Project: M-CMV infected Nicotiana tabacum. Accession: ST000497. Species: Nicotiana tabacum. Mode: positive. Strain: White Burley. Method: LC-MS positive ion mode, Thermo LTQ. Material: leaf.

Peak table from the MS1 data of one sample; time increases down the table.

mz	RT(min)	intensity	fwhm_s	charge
370.3	5.53	2.8e4	3	-
928.1	5.53	2.8e4	3	-
904.7	5.53	2.7e4	11	-
691.7	5.53	2.5e4	3	1
326.3	5.53	2.2e4	3	-
650.7	5.53	1.8e4	3	-
375.5	5.53	1.7e4	5	-
718.5	5.53	1.6e4	2	-
371.5	5.53	1.5e4	2	-
444.5	5.53	1.5e4	3	-
657.2	5.53	1.5e4	5	-
833.7	5.53	1.4e4	6	-
973.4	5.53	1.4e4	4	1
439.4	5.53	1.3e4	3	-
502.7	5.53	1.1e4	4	-
458.3	5.53	1.1e4	7	-
419.5	5.53	1.0e4	2	-
838.5	5.54	3.9e4	6	-
650.3	5.54	2.1e4	3	-
376.4	5.54	1.2e4	8	-
896.7	5.54	1.0e4	5	-
335.4	5.55	1.2e4	3	-
190.1	5.55	1.0e4	8	-
602.2	5.55	1.0e4	2	-
761.8	5.56	5.5e4	7	-
86.3	5.56	3.8e4	2	-
584.6	5.56	2.2e4	3	-
902.8	5.56	2.1e4	6	-
747.8	5.56	1.8e4	8	-
811.8	5.56	1.6e4	7	-
399.5	5.56	1.5e4	8	-
656.7	5.56	1.5e4	3	-
430.5	5.56	1.0e4	3	-
817.8	5.57	2.4e4	9	-
903.7	5.57	2.3e4	9	-
352.5	5.57	1.7e4	4	-
579.9	5.57	1.4e4	4	-
893.7	5.57	1.4e4	6	-
160.3	5.57	1.3e4	5	-
228.3	5.57	1.1e4	8	-
353.5	5.57	1.0e4	6	-
715.8	5.58	2.1e4	3	-
891.8	5.58	2.0e4	15	-
672.0	5.58	1.9e4	7	-
606.2	5.58	1.2e4	2	-
972.8	5.58	1.1e4	4	-
908.7	5.58	3.9e4	9	-
320.3	5.58	2.8e4	3	-
325.5	5.58	2.7e4	2	-
719.7	5.58	2.4e4	3	1
848.6	5.58	1.9e4	4	-
655.7	5.58	1.4e4	2	-
493.2	5.58	1.3e4	5	-
897.0	5.58	1.0e4	7	-
716.6	5.59	5.0e4	5	-
843.8	5.59	2.7e4	4	-
839.7	5.59	2.5e4	4	-
901.7	5.59	2.4e4	6	-
816.9	5.59	1.9e4	4	-
924.6	5.59	1.7e4	2	-
983.8	5.59	1.6e4	3	-
914.7	5.59	1.5e4	5	-
626.3	5.59	1.4e4	4	-
997.7	5.59	1.3e4	5	-
653.9	5.59	1.2e4	5	-
948.5	5.59	1.0e4	5	-
801.6	5.60	5.1e4	3	1
329.4	5.60	4.0e4	2	-
299.4	5.60	2.5e4	4	-
796.7	5.60	2.3e4	6	-
740.3	5.60	1.6e4	6	-
828.6	5.60	1.4e4	4	-
420.3	5.60	1.4e4	3	-
611.9	5.60	1.3e4	2	-
945.7	5.60	1.3e4	4	1
567.5	5.60	1.2e4	9	-
919.0	5.60	1.1e4	3	-
717.6	5.60	5.4e4	2	-
289.3	5.60	3.2e4	2	-
95.5	5.60	3.0e4	2	-
738.8	5.60	2.6e4	4	1
882.5	5.60	2.4e4	3	-
315.3	5.60	2.2e4	2	-
906.8	5.60	2.0e4	6	-
953.9	5.60	2.0e4	2	-
977.8	5.60	1.9e4	3	-
721.0	5.60	1.8e4	3	-
413.4	5.60	1.8e4	3	-
705.8	5.60	1.7e4	4	1
842.4	5.60	1.6e4	3	-
921.9	5.60	1.6e4	19	-
607.5	5.60	1.2e4	4	-
734.8	5.60	1.1e4	3	-
742.0	5.60	1.1e4	5	-
694.8	5.60	9.5e3	3	-
909.8	5.61	4.5e4	4	1
820.9	5.61	3.9e4	3	1
863.7	5.61	3.4e4	3	1
307.5	5.61	2.9e4	2	-
337.4	5.61	2.8e4	3	-
819.9	5.61	2.8e4	3	-
877.8	5.61	2.6e4	12	-
291.3	5.61	2.5e4	5	-
789.9	5.61	2.3e4	4	-
904.1	5.61	1.6e4	3	-
762.6	5.61	1.6e4	4	-
685.6	5.61	1.6e4	4	-
892.7	5.61	1.5e4	5	-
627.4	5.61	1.4e4	5	-
551.5	5.61	1.3e4	5	-
584.5	5.61	1.1e4	5	-
856.5	5.61	1.1e4	2	-
926.9	5.61	1.1e4	3	-
481.8	5.61	1.0e4	3	-
907.7	5.62	5.6e4	4	-
308.1	5.62	4.7e4	1	-
867.7	5.62	3.9e4	3	1
627.9	5.62	3.7e4	4	-
605.8	5.62	3.1e4	3	1
922.9	5.62	2.4e4	3	-
803.8	5.62	2.3e4	5	1
862.8	5.62	2.2e4	4	-
568.7	5.62	2.1e4	3	-
825.9	5.62	2.0e4	3	-
882.9	5.62	2.0e4	5	1
827.7	5.62	1.9e4	3	-
313.3	5.62	1.9e4	3	-
914.1	5.62	1.8e4	12	-
985.6	5.62	1.7e4	5	1
875.9	5.62	1.6e4	3	-
851.8	5.62	1.5e4	3	-
551.1	5.62	1.4e4	3	-
858.6	5.62	1.4e4	4	-
351.5	5.62	1.3e4	3	-
193.1	5.62	1.2e4	4	-
918.4	5.62	1.2e4	4	-
733.8	5.62	1.1e4	3	-
943.8	5.62	1.1e4	8	-
829.8	5.63	3.3e4	3	-
879.9	5.63	3.2e4	5	-
885.1	5.63	2.9e4	6	-
424.5	5.63	2.6e4	2	-
454.5	5.63	2.5e4	3	1
346.3	5.63	2.4e4	7	-
831.9	5.63	2.4e4	3	-
385.6	5.63	2.0e4	3	-
824.7	5.63	1.9e4	4	-
808.8	5.63	1.9e4	3	1
599.3	5.63	1.9e4	2	-
629.7	5.63	1.8e4	4	-
468.6	5.63	1.7e4	3	-
895.9	5.63	1.6e4	6	-
297.4	5.63	1.5e4	4	-
536.0	5.63	1.5e4	3	-
850.8	5.63	1.5e4	4	-
937.0	5.63	1.3e4	4	-
476.6	5.63	1.3e4	2	-
912.8	5.63	1.2e4	5	-
381.5	5.63	1.2e4	3	-
725.7	5.63	1.0e4	3	-
991.8	5.63	4.3e4	2	1
292.2	5.63	3.8e4	2	1
372.3	5.63	3.4e4	3	1
336.3	5.63	2.9e4	6	-
743.8	5.63	2.5e4	5	1
330.4	5.63	2.0e4	10	-
341.4	5.63	1.7e4	6	-
990.8	5.64	1.1e4	4	-
731.7	5.65	4.5e4	2	1
798.6	5.65	4.4e4	5	-
787.8	5.65	4.4e4	5	-
775.7	5.65	3.6e4	4	1
726.4	5.65	2.4e4	2	-
612.5	5.65	1.6e4	7	-
596.6	5.65	1.0e4	2	-
872.7	5.65	1.0e4	9	-
712.4	5.65	3.6e4	2	-
427.3	5.65	2.6e4	3	-
775.0	5.65	2.1e4	6	-
270.5	5.65	2.1e4	2	-
826.5	5.65	1.6e4	3	-
646.7	5.65	1.3e4	3	-
394.3	5.65	1.2e4	6	-
744.9	5.66	1.6e4	9	-
428.4	5.66	1.2e4	3	-
760.8	5.67	1.3e4	6	-
660.6	5.67	1.0e4	7	-
623.8	5.68	1.5e4	6	-
935.0	5.68	1.0e4	3	-
349.5	5.68	3.1e4	3	-
650.8	5.68	2.7e4	5	-
759.0	5.68	1.8e4	3	-
622.6	5.68	1.3e4	7	-
610.6	5.68	9.7e3	2	-
753.9	5.69	3.3e4	3	-
819.8	5.69	3.1e4	3	1
890.7	5.69	3.0e4	5	-
647.5	5.69	2.4e4	2	-
350.5	5.69	2.1e4	4	-
840.7	5.69	2.1e4	7	-
742.5	5.69	2.0e4	7	-
866.5	5.69	1.8e4	4	-
411.6	5.69	1.8e4	3	-
759.8	5.69	1.8e4	4	-
631.6	5.69	1.7e4	2	-
940.7	5.69	1.7e4	9	-
982.9	5.69	1.5e4	2	-
653.7	5.69	1.5e4	6	-
323.4	5.69	1.4e4	6	-
355.5	5.69	1.4e4	4	-
399.6	5.69	1.3e4	3	-
839.7	5.69	1.3e4	2	-
606.8	5.69	1.1e4	6	-
337.4	5.69	1.1e4	6	-
360.4	5.69	1.0e4	7	-
950.9	5.69	9.6e3	13	-
429.5	5.70	5.6e4	3	-
907.7	5.70	4.4e4	6	1
651.8	5.70	4.3e4	3	-
271.4	5.70	3.4e4	6	-
430.6	5.70	2.8e4	3	-
757.7	5.70	1.8e4	10	-
975.1	5.70	1.8e4	3	-
322.3	5.70	1.7e4	3	-
860.8	5.70	1.3e4	13	-
451.6	5.70	1.3e4	3	-
272.4	5.70	1.3e4	5	-
934.7	5.70	1.2e4	10	-
876.7	5.70	4.6e4	20	-
646.4	5.70	2.8e4	3	-
981.9	5.70	2.7e4	8	1
300.3	5.70	2.6e4	3	-
811.9	5.70	2.4e4	6	-
381.5	5.70	2.0e4	2	-
460.4	5.70	1.7e4	3	-
670.6	5.70	1.5e4	4	-
675.8	5.70	1.4e4	7	-
431.5	5.70	1.3e4	5	-
647.9	5.70	1.3e4	5	-
845.8	5.70	1.2e4	4	-
856.0	5.70	1.1e4	3	-
972.9	5.70	1.1e4	4	-
856.8	5.70	1.1e4	11	-
968.8	5.70	1.1e4	7	-
872.0	5.70	1.0e4	3	-
806.8	5.71	4.3e4	4	-
951.8	5.71	3.3e4	3	1
654.7	5.71	2.5e4	7	1
808.8	5.71	2.5e4	6	-
122.9	5.71	2.2e4	20	-
644.6	5.71	1.7e4	6	-
465.6	5.71	1.7e4	3	1
853.8	5.71	1.6e4	5	-
347.4	5.71	1.5e4	6	-
946.6	5.71	1.2e4	3	-
382.6	5.71	1.2e4	2	-
448.1	5.71	1.1e4	4	-
461.6	5.71	1.0e4	6	-
601.6	5.72	5.3e4	2	1
817.8	5.72	4.3e4	4	1
603.7	5.72	3.8e4	3	1
821.9	5.72	3.3e4	8	-
600.5	5.72	2.6e4	4	-
881.4	5.72	2.4e4	2	-
605.8	5.72	2.2e4	5	-
739.7	5.72	1.5e4	3	-
966.7	5.72	1.4e4	10	-
676.9	5.72	1.3e4	5	-
197.2	5.72	1.2e4	6	-
273.3	5.72	1.2e4	4	-
847.7	5.72	1.1e4	5	-
580.2	5.72	1.1e4	5	-
933.0	5.72	1.0e4	4	-
607.7	5.72	9.9e3	4	-
591.6	5.72	9.9e3	5	-
311.4	5.73	4.5e4	2	1
824.6	5.73	4.2e4	3	1
305.3	5.73	3.5e4	4	-
816.5	5.73	3.0e4	5	-
836.4	5.73	2.5e4	8	-
861.7	5.73	2.4e4	6	-
838.9	5.73	2.4e4	3	-
643.7	5.73	2.2e4	5	-
649.8	5.73	2.2e4	10	-
885.1	5.73	2.2e4	3	-
828.7	5.73	2.0e4	17	-
614.4	5.73	1.7e4	3	-
859.8	5.73	1.6e4	11	-
511.5	5.73	1.4e4	3	-
296.1	5.73	1.3e4	4	-
105.0	5.73	1.3e4	3	-
897.0	5.73	1.1e4	5	-
160.2	5.73	1.0e4	2	-
287.2	5.73	9.5e3	4	-
630.0	5.73	5.6e4	2	-
834.3	5.73	4.9e4	4	1
745.8	5.73	3.6e4	3	1
626.5	5.73	2.5e4	10	-
835.1	5.73	2.4e4	5	-
839.9	5.73	2.3e4	5	-
357.5	5.73	2.1e4	2	1
740.7	5.73	1.9e4	4	-
914.8	5.73	1.8e4	5	-
938.4	5.73	1.8e4	4	-
922.0	5.73	1.7e4	14	-
449.5	5.73	1.6e4	3	-
874.1	5.73	1.6e4	4	-
993.9	5.73	1.6e4	9	1
971.4	5.73	1.5e4	4	-
704.7	5.73	1.5e4	4	-
816.9	5.73	1.5e4	5	-
872.7	5.73	1.4e4	3	-
851.8	5.73	1.4e4	5	-
317.4	5.73	1.1e4	6	-
578.9	5.73	1.1e4	5	-
842.8	5.73	1.0e4	5	-
195.1	5.73	9.6e3	14	-
599.5	5.74	4.0e4	6	-
881.9	5.74	3.7e4	7	-
159.0	5.74	3.4e4	27	-
947.7	5.74	2.6e4	2	1
939.9	5.74	2.3e4	2	-
775.8	5.74	2.2e4	2	-
581.5	5.74	1.8e4	4	1
569.6	5.74	1.8e4	3	-
703.6	5.74	1.8e4	17	-
669.7	5.74	1.8e4	4	1
970.7	5.74	1.5e4	6	-
923.7	5.74	1.5e4	4	-
843.9	5.74	1.4e4	5	-
992.1	5.74	1.3e4	3	-
661.6	5.74	1.3e4	6	-
184.2	5.74	1.2e4	6	-
689.3	5.74	1.2e4	2	-
767.4	5.74	1.2e4	6	-
556.5	5.74	1.0e4	2	-
621.9	5.74	9.9e3	3	-
827.8	5.75	3.7e4	4	-
598.4	5.75	3.3e4	4	-
822.8	5.75	2.3e4	8	-
448.5	5.75	1.8e4	5	-
870.8	5.75	1.7e4	3	-
95.3	5.75	1.4e4	5	-
583.7	5.75	1.2e4	5	-
610.6	5.75	1.1e4	2	-
987.9	5.75	1.1e4	12	-
665.5	5.75	1.1e4	6	-
770.5	5.76	3.6e4	5	1
790.8	5.76	1.6e4	8	-
566.7	5.76	1.4e4	2	-
972.6	5.76	1.2e4	4	-
752.7	5.76	1.0e4	7	-
423.5	5.76	1.0e4	6	-
748.7	5.76	3.4e4	2	1
568.7	5.76	2.8e4	4	-
677.8	5.76	2.5e4	3	1
913.9	5.76	2.3e4	11	-
974.6	5.76	2.2e4	9	-
634.6	5.76	1.5e4	4	-
899.7	5.76	1.0e4	5	-
882.9	5.77	2.6e4	6	-
845.5	5.77	2.0e4	4	-
331.3	5.77	1.9e4	3	-
901.1	5.77	1.1e4	3	-
551.4	5.78	4.3e4	3	1
793.6	5.78	3.3e4	3	-
795.7	5.78	3.2e4	2	-
683.0	5.78	3.1e4	2	-
672.6	5.78	2.4e4	3	1
698.8	5.78	2.1e4	2	-
844.7	5.78	1.5e4	6	-
664.8	5.78	1.3e4	6	-
999.7	5.78	1.3e4	7	-
433.4	5.78	1.2e4	3	-
875.1	5.78	1.1e4	6	-
792.6	5.78	3.9e4	3	-
880.7	5.78	3.0e4	11	-
679.8	5.78	1.4e4	8	-
928.9	5.78	1.2e4	8	-
411.6	5.78	1.2e4	3	-
989.8	5.78	1.1e4	6	-
601.6	5.79	5.5e4	2	1
979.9	5.79	4.8e4	7	1
974.8	5.79	3.2e4	4	-
766.1	5.79	2.2e4	4	-
831.9	5.79	2.0e4	4	-
400.1	5.79	1.8e4	3	-
998.0	5.79	1.6e4	7	-
823.6	5.79	1.5e4	2	-
190.2	5.79	1.4e4	3	-
895.5	5.79	1.4e4	4	-
837.6	5.79	1.3e4	9	-
924.7	5.79	1.2e4	6	1
270.3	5.79	9.6e3	3	-
973.9	5.80	2.6e4	4	-
917.2	5.80	2.3e4	2	-
854.2	5.80	1.9e4	3	-
369.5	5.80	1.7e4	2	-
875.8	5.80	1.5e4	6	-
379.4	5.80	1.3e4	5	-
